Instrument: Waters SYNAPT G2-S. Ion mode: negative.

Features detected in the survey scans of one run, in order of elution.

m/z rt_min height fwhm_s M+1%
521.101 1.70 5.0e2 6 -
173.986 1.70 4.9e2 9 -
332.095 1.70 4.5e2 7 -
286.091 1.70 4.1e2 14 -
243.134 1.72 3.4e3 6 -
342.081 1.72 2.9e3 7 -
288.017 1.72 2.8e3 7 -
115.040 1.72 2.6e3 5 -
123.045 1.72 1.8e3 7 -
145.014 1.72 1.7e3 7 -
375.086 1.72 1.5e3 4 -
308.079 1.72 1.5e3 7 -
377.107 1.72 1.3e3 8 -
311.087 1.72 1.3e3 3 -
262.002 1.72 1.2e3 5 -
261.055 1.72 7.4e2 8 -
531.093 1.72 6.9e2 5 -
380.097 1.72 6.6e2 8 -
229.070 1.72 6.5e2 5 -
242.066 1.72 6.0e2 5 -
341.090 1.73 2.9e3 3 -
339.073 1.73 2.8e3 4 -
218.103 1.73 2.7e3 4 -
191.055 1.73 2.4e3 5 -
384.092 1.73 2.1e3 3 -
227.067 1.73 2.1e3 5 -
228.087 1.73 2.0e3 8 -
196.025 1.73 1.8e3 5 -
246.007 1.73 1.7e3 12 -
152.035 1.73 1.7e3 5 -
289.055 1.73 1.6e3 6 -
129.056 1.73 1.5e3 13 -
377.105 1.73 1.5e3 9 -
256.082 1.73 1.5e3 7 -
409.041 1.73 1.5e3 5 -
289.138 1.73 1.4e3 7 -
267.097 1.73 1.4e3 4 -
505.115 1.73 1.0e3 4 -
551.242 1.73 9.5e2 4 -
169.014 1.73 8.2e2 11 -
276.017 1.73 7.7e2 8 -
243.098 1.73 6.7e2 8 -
155.034 1.73 6.4e2 5 -
388.086 1.73 6.1e2 8 -
535.125 1.73 6.0e2 7 -
166.051 1.73 5.1e2 11 -
352.112 1.75 2.9e3 3 -
306.064 1.75 2.9e3 3 -
265.082 1.75 2.7e3 4 -
334.104 1.75 2.6e3 4 -
169.050 1.75 2.5e3 5 -
438.196 1.75 2.4e3 4 -
103.004 1.75 1.7e3 5 -
347.092 1.75 1.7e3 6 -
217.072 1.75 1.2e3 7 -
445.095 1.75 1.1e3 6 -
398.106 1.75 1.1e3 9 -
281.069 1.75 8.8e2 5 -
289.088 1.75 7.8e2 7 -
391.085 1.75 5.1e2 9 -
183.066 1.77 3.7e3 5 -
218.012 1.77 3.2e3 4 -
320.080 1.77 3.1e3 5 -
151.040 1.77 2.9e3 3 -
301.996 1.77 2.7e3 4 -
273.108 1.77 2.6e3 4 -
276.054 1.77 2.5e3 4 -
141.019 1.77 1.6e3 8 -
331.102 1.77 1.4e3 8 -
272.991 1.77 9.9e2 29 -
345.081 1.79 3.6e3 4 -
605.130 1.79 3.4e3 5 -
258.007 1.79 3.2e3 3 -
232.027 1.79 2.8e3 5 -
229.975 1.79 2.4e3 3 -
437.035 1.79 2.0e3 5 -
262.038 1.79 1.7e3 6 -
504.130 1.79 1.6e3 3 -
393.047 1.79 1.6e3 6 -
323.133 1.79 1.5e3 4 -
198.077 1.79 1.5e3 8 -
563.155 1.79 1.3e3 5 -
429.100 1.79 1.2e3 6 -
365.052 1.79 1.2e3 6 -
260.022 1.79 1.2e3 17 -
652.118 1.79 8.8e2 7 -
348.086 1.79 6.5e2 13 -
178.984 1.80 3.4e3 4 -
175.061 1.80 3.3e3 4 -
150.056 1.80 2.9e3 9 -
101.024 1.80 2.3e3 4 -
164.072 1.80 2.2e3 6 -
403.121 1.80 2.1e3 8 -
343.101 1.80 2.1e3 10 -
359.060 1.80 1.7e3 9 -
253.119 1.80 1.6e3 5 -
332.143 1.80 1.4e3 5 -
314.134 1.80 1.3e3 3 -
200.092 1.80 1.3e3 10 -
435.020 1.80 1.3e3 10 -
443.117 1.80 1.1e3 6 -
330.083 1.80 1.1e3 4 -
293.032 1.80 1.1e3 5 -
291.107 1.80 1.0e3 8 -
349.110 1.80 1.0e3 16 -
396.091 1.80 8.2e2 7 -
157.051 1.80 5.8e2 15 -
179.036 1.82 3.0e3 6 -
124.040 1.82 2.4e3 7 -
196.061 1.82 2.2e3 6 -
227.055 1.82 2.2e3 5 -
288.017 1.82 2.1e3 7 -
159.031 1.82 2.0e3 19 -
165.055 1.82 1.9e3 9 -
487.151 1.82 1.8e3 8 -
301.139 1.82 1.8e3 10 -
325.095 1.82 1.3e3 9 -
246.044 1.82 1.2e3 5 -
271.044 1.82 1.1e3 9 -
503.135 1.82 8.3e2 10 -
200.986 1.82 7.6e2 6 -
131.035 1.84 3.6e3 6 -
352.102 1.84 3.1e3 7 -
373.076 1.84 2.9e3 6 -
322.094 1.84 2.8e3 5 -
232.118 1.84 2.1e3 7 -
333.027 1.84 2.0e3 6 -
248.021 1.84 2.0e3 4 -
287.098 1.84 1.9e3 5 -
193.035 1.84 1.9e3 8 -
275.112 1.84 1.8e3 8 -
226.071 1.84 1.5e3 5 -
230.103 1.84 1.2e3 9 -
407.026 1.84 7.9e2 8 -
359.096 1.87 3.5e3 7 -
313.054 1.87 3.3e3 9 -
354.119 1.87 3.0e3 6 -
337.052 1.87 3.0e3 7 -
327.070 1.87 2.8e3 7 -
288.107 1.87 2.6e3 5 -
231.086 1.87 2.2e3 4 -
241.034 1.87 2.2e3 5 -
244.082 1.87 2.0e3 8 -
417.100 1.87 2.0e3 6 -
419.027 1.87 1.9e3 8 -
437.072 1.87 1.6e3 6 -
174.023 1.87 1.4e3 6 -
215.997 1.87 1.4e3 6 -
283.129 1.87 1.3e3 8 -
311.077 1.87 1.3e3 11 -
364.105 1.87 1.2e3 6 -
318.027 1.87 1.1e3 9 -
389.067 1.87 9.3e2 7 -
286.062 1.87 9.3e2 8 -
611.157 1.87 7.1e2 7 -
335.043 1.88 1.5e3 9 -
321.063 1.88 1.4e3 7 -
240.051 1.88 1.1e3 7 -
449.035 1.88 7.8e2 7 -
292.085 1.90 2.1e3 4 -
108.021 1.90 1.9e3 3 -
184.061 1.90 1.9e3 11 -
254.103 1.90 1.8e3 7 -
256.028 1.90 1.6e3 4 -
307.048 1.90 1.2e3 8 -
559.072 1.90 1.2e3 3 -
283.987 1.90 9.7e2 6 -
303.016 1.92 3.0e3 4 -
227.103 1.92 3.0e3 10 -
447.020 1.92 3.0e3 4 -
216.087 1.92 2.4e3 7 -
395.026 1.92 1.9e3 7 -
243.134 1.92 1.4e3 9 -
462.998 1.93 2.9e3 3 -
234.973 1.93 2.8e3 8 -
287.022 1.93 2.4e3 4 -
382.075 1.93 2.4e3 6 -
294.100 1.93 2.0e3 5 -
310.952 1.93 1.5e3 5 -
486.977 1.93 1.2e3 5 -
377.017 1.93 9.8e2 4 -
331.049 1.93 9.7e2 5 -
211.061 1.93 4.6e2 9 -
423.041 1.93 4.0e2 9 -
427.015 1.95 2.4e3 7 -
267.097 1.95 2.0e3 7 -
766.137 1.95 1.9e3 3 -
202.108 1.95 1.9e3 5 -
252.978 1.95 1.7e3 6 -
123.009 1.95 1.6e3 4 -
359.091 1.95 1.6e3 4 -
187.061 1.95 1.4e3 5 -
471.060 1.95 1.1e3 4 -
331.095 1.95 8.4e2 4 -
316.047 1.95 5.3e2 8 -
264.090 1.97 3.1e3 4 -
234.078 1.97 2.7e3 5 -
266.081 1.97 2.6e3 4 -
337.148 1.97 1.7e3 4 -
310.071 1.97 1.1e3 4 -
363.126 1.97 1.0e3 4 -
423.056 1.97 1.0e3 13 -
147.032 1.97 9.9e2 3 -
336.111 1.97 9.4e2 11 -
500.974 1.97 8.3e2 4 -
290.068 1.97 8.3e2 10 -
145.014 1.97 7.5e2 7 -
216.004 1.97 6.5e2 7 -
263.058 1.97 5.6e2 7 -
333.117 1.99 3.4e3 6 -
193.035 1.99 3.3e3 4 -
317.032 1.99 3.2e3 7 -
419.188 1.99 2.5e3 5 -
233.986 1.99 2.2e3 5 -
289.038 1.99 2.1e3 4 -
319.097 1.99 2.0e3 7 -
302.069 1.99 1.6e3 4 -
228.033 1.99 1.3e3 4 -
303.143 1.99 1.3e3 5 -
316.150 1.99 1.2e3 6 -
470.963 1.99 1.1e3 6 -
318.063 1.99 1.0e3 8 -
108.046 1.99 8.5e2 5 -
377.143 1.99 8.0e2 16 -
433.169 1.99 6.3e2 20 -
231.088 1.99 4.8e2 12 -
228.087 2.00 2.8e3 8 -
306.100 2.00 2.5e3 6 -
604.094 2.00 1.9e3 4 -
176.986 2.00 1.8e3 4 -
149.025 2.00 1.5e3 15 -
244.975 2.00 1.1e3 14 -
403.195 2.00 1.0e3 4 -
695.146 2.00 9.5e2 6 -
215.093 2.00 7.5e2 11 -
165.019 2.00 5.4e2 11 -
416.164 2.00 3.5e2 13 -
249.097 2.02 2.1e3 9 -
189.366 2.02 9.9e2 6 -
189.357 2.02 8.8e2 8 -
191.994 2.02 7.8e2 7 -
189.337 2.02 7.5e2 7 -
189.408 2.02 5.8e2 8 -
178.087 2.05 2.3e3 6 -
261.087 2.05 2.3e3 8 -
148.041 2.05 2.2e3 7 -
417.173 2.05 2.1e3 10 -
284.026 2.05 2.0e3 4 -
313.054 2.05 1.9e3 7 -
209.030 2.05 1.1e3 11 -
431.152 2.05 9.8e2 12 -
189.389 2.05 8.8e2 7 -
361.148 2.05 5.0e2 9 -
287.148 2.05 4.8e2 14 -
190.053 2.07 3.3e3 3 -
415.157 2.07 2.9e3 8 -
199.006 2.07 2.9e3 7 -
389.178 2.07 2.7e3 7 20
200.986 2.07 2.6e3 6 -
264.984 2.07 2.1e3 3 -
121.029 2.07 1.9e3 5 -
215.997 2.07 1.8e3 5 -
621.105 2.07 1.7e3 5 -
274.986 2.07 1.6e3 6 -
387.127 2.07 1.4e3 6 -
348.110 2.07 1.1e3 10 -
338.126 2.07 1.1e3 4 -
277.087 2.07 1.1e3 4 -
103.004 2.07 1.0e3 3 -
267.085 2.07 8.8e2 8 -
157.014 2.07 8.8e2 5 -
531.076 2.07 6.0e2 8 -
301.020 2.07 5.2e2 7 -
470.166 2.07 3.4e2 4 -
125.024 2.08 3.4e3 4 -
703.192 2.08 1.8e3 3 -
159.032 2.08 7.8e2 6 -
352.143 2.08 6.1e2 6 -
131.036 2.08 4.0e2 8 -
161.024 2.08 3.6e2 20 -
290.069 2.10 2.5e3 3 -
149.060 2.10 2.3e3 3 -
229.017 2.10 2.2e3 3 -
290.034 2.10 1.0e3 8 -
867.118 2.10 5.4e2 10 -
195.066 2.12 3.6e3 4 -
300.017 2.12 3.6e3 11 -
456.984 2.12 2.8e3 4 -
383.096 2.12 2.7e3 3 -
256.975 2.12 2.0e3 5 -
609.085 2.12 1.6e3 3 -
332.079 2.12 1.1e3 5 -
211.061 2.12 5.9e2 4 -
201.112 2.12 4.4e2 6 -
380.060 2.13 3.5e3 5 23
241.119 2.13 3.1e3 3 -
440.990 2.13 2.8e3 3 -
270.991 2.13 2.8e3 4 -
232.000 2.13 2.5e3 5 -
189.113 2.13 1.9e3 7 -
348.129 2.13 1.7e3 6 -
214.108 2.13 1.6e3 4 -
401.178 2.13 1.5e3 9 -
463.086 2.13 1.5e3 8 -
679.129 2.13 1.4e3 7 34
200.092 2.13 1.3e3 3 -
191.035 2.13 1.0e3 4 -
209.046 2.13 6.6e2 11 -
526.989 2.13 6.5e2 8 -
375.036 2.13 5.8e2 26 -
498.993 2.13 5.5e2 6 -
188.010 2.13 2.8e2 4 -
223.064 2.15 3.2e3 5 -
220.061 2.15 3.1e3 5 -
594.145 2.15 1.8e3 3 -
290.106 2.15 1.8e3 9 -
334.095 2.15 1.5e3 5 -
315.016 2.15 1.4e3 6 -
508.054 2.15 8.8e2 24 -
498.997 2.15 5.0e2 11 -
868.129 2.15 3.3e2 9 -
244.987 2.17 1.6e3 27 -
281.113 2.17 1.5e3 6 -
201.022 2.17 8.9e2 10 -
867.130 2.17 3.3e2 13 -
324.968 2.19 3.6e3 14 12
774.991 2.19 3.0e3 10 30
633.180 2.19 2.0e3 9 43
661.174 2.19 1.3e3 5 -
375.128 2.19 1.2e3 7 -
623.153 2.19 1.0e3 4 -
106.042 2.19 9.7e2 11 -
147.045 2.19 7.6e2 5 -
346.950 2.19 5.3e2 9 -
123.044 2.19 3.7e2 9 -
185.999 2.19 2.9e2 13 -
403.194 2.20 3.4e3 7 -
245.239 2.20 2.8e3 13 -
137.060 2.20 2.1e3 11 -
825.181 2.20 1.6e3 5 -
449.019 2.20 8.9e2 18 -
339.052 2.20 5.2e2 8 -
1039.102 2.20 4.7e2 7 -
304.085 2.20 4.5e2 19 -
227.001 2.20 4.2e2 9 -
385.111 2.20 4.0e2 6 -
165.367 2.20 3.3e2 10 -
626.076 2.23 2.8e3 14 33
245.142 2.23 2.7e3 12 -
363.164 2.23 2.3e3 9 -
590.160 2.23 1.9e3 6 -
245.681 2.23 1.4e3 8 -
307.085 2.23 1.3e3 5 -
543.938 2.23 1.2e3 10 -
1034.149 2.23 9.2e2 7 -
179.882 2.23 7.0e2 20 -
411.073 2.23 6.6e2 9 -
796.979 2.23 4.1e2 29 -
544.952 2.23 2.5e2 8 -
113.024 2.25 2.3e3 9 -
279.101 2.25 1.5e3 6 -
301.037 2.25 1.5e3 7 -
193.035 2.25 1.2e3 5 -
695.120 2.25 1.1e3 5 -
753.155 2.25 1.1e3 17 60
486.013 2.25 4.9e2 10 -
1034.136 2.25 4.3e2 10 -
406.151 2.25 2.9e2 4 -
389.179 2.27 1.5e3 3 -
623.164 2.27 8.2e2 8 -
464.991 2.27 5.9e2 20 -
479.117 2.27 4.3e2 4 -
212.460 2.27 4.3e2 5 -
460.017 2.27 3.9e2 8 -
212.357 2.27 3.4e2 6 -
399.163 2.28 2.8e3 5 -
132.045 2.28 2.8e3 19 17
533.140 2.28 2.5e3 4 -
458.019 2.28 1.1e3 7 -
257.048 2.28 9.8e2 6 -
648.194 2.28 8.4e2 6 -
291.958 2.28 6.6e2 17 -
612.170 2.28 6.6e2 10 -
212.414 2.28 4.2e2 10 -
191.020 2.28 4.1e2 13 -
483.001 2.28 3.7e2 26 -
415.158 2.30 1.6e3 5 -
734.135 2.30 8.4e2 4 -
335.133 2.30 4.0e2 13 -
212.400 2.30 3.6e2 11 -
212.487 2.30 3.2e2 12 -
289.001 2.30 3.1e2 6 -
175.025 2.32 3.6e3 9 -
484.146 2.32 3.3e3 4 -
318.100 2.32 1.9e3 5 -
254.981 2.32 1.1e3 12 -
227.127 2.32 8.9e2 5 -
670.159 2.32 8.8e2 4 -
378.156 2.32 8.3e2 7 -
228.123 2.32 8.3e2 4 -
